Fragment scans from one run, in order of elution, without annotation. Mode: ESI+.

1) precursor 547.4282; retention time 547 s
93.076|78 123.119|61 135.122|64 179.146|53 184.175|53 195.114|64 233.073|63 233.200|51 237.222|98 247.222|49 262.165|52 266.137|80 267.178|50 277.146|49 277.214|61 278.236|50 284.231|59 290.182|61 295.224|100 311.260|50 337.103|81 467.391|54

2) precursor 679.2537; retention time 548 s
101.061|9 114.083|7 243.103|11 256.253|14 262.174|7 302.210|8 328.233|8 337.029|8 337.112|38 338.090|8 365.070|10 365.140|100 366.138|27 367.149|8 383.143|8 393.311|7 397.305|8 399.315|7 421.331|10 519.549|7 676.488|10 677.498|24

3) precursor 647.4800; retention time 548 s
164.099|11 192.136|16 211.064|15 264.266|10 277.222|13 313.269|19 323.159|17 337.098|24 337.113|32 391.201|11 507.369|12 531.385|11 559.394|53 560.371|15 560.405|22 561.316|11 629.471|13 630.597|12 631.477|12 645.324|10 645.473|23 647.486|100

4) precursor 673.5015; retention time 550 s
207.102|7 220.126|8 307.131|8 317.200|7 349.262|11 391.245|27 392.247|8 394.311|10 420.289|8 585.393|31 586.420|15 629.419|6 632.466|8 633.492|11 655.491|17 656.447|7 656.517|9 671.427|20 671.469|22 671.518|15 671.556|7 673.499|100

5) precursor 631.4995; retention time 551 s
95.085|21 97.063|13 123.080|14 167.107|17 173.118|19 181.123|15 227.124|28 249.196|22 259.205|14 263.182|13 277.218|18 325.278|13 339.256|17 339.287|29 340.294|12 351.249|22 437.352|14 493.373|28 615.497|46 616.453|13 629.495|19 631.492|100

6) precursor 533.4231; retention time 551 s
93.072|11 99.079|8 151.120|7 177.110|12 205.199|16 233.175|9 238.168|7 249.201|7 254.100|8 278.152|9 279.237|20 301.202|10 307.263|9 308.215|8 322.277|8 329.255|8 352.274|8 413.356|7 459.371|8 461.391|11 516.404|9 533.420|100

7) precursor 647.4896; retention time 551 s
101.102|5 239.151|5 253.190|6 259.210|5 269.172|6 277.196|5 281.054|7 304.164|5 308.322|5 333.170|5 337.105|26 339.305|6 369.255|5 391.250|13 507.374|7 529.396|6 559.399|7 629.463|11 630.467|7 645.460|14 645.504|10 647.485|100

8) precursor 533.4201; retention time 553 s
81.071|18 97.108|26 121.106|17 175.104|16 182.076|19 196.142|19 217.199|20 232.213|23 233.093|21 240.197|16 251.208|18 252.196|100 253.183|18 262.179|19 265.254|19 275.286|18 326.202|20 326.281|17 530.467|18 531.238|17 531.354|28 533.423|44

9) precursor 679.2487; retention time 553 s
141.095|9 159.126|9 219.012|8 337.081|16 337.108|33 338.057|6 338.098|8 338.251|8 353.271|7 365.135|100 366.144|46 367.144|15 394.253|7 396.150|7 417.184|7 422.307|7 520.456|6 597.970|7 675.521|13 676.537|10 677.518|24 677.573|19

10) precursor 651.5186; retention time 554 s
195.142|11 227.123|7 229.140|11 229.157|8 245.145|8 264.280|13 269.173|11 277.230|8 337.105|100 338.097|14 338.117|21 339.253|10 339.283|13 351.246|14 351.270|10 369.275|10 533.425|10 633.510|7 635.546|7 648.442|6 648.495|10 649.486|16

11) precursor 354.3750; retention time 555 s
122.107|7 242.259|8 255.090|12 284.288|6 296.270|7 352.168|6 352.347|13 354.379|100

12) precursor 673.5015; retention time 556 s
130.121|7 135.067|7 177.165|5 205.192|9 211.056|9 269.136|9 318.218|7 333.208|16 335.139|5 368.299|7 391.175|6 391.239|25 392.268|10 392.307|6 401.225|6 416.348|6 585.409|8 605.411|6 655.507|6 670.412|8 671.451|7 673.492|100

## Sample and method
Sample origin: Homo sapiens
Acquired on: maXis
Sample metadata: extract: 80% methanol; material: skin swab; method: reverse phase C18, positive ESI, maXis II; treatment: decomposition of donor body outdoors; clinical group: deceased
Project: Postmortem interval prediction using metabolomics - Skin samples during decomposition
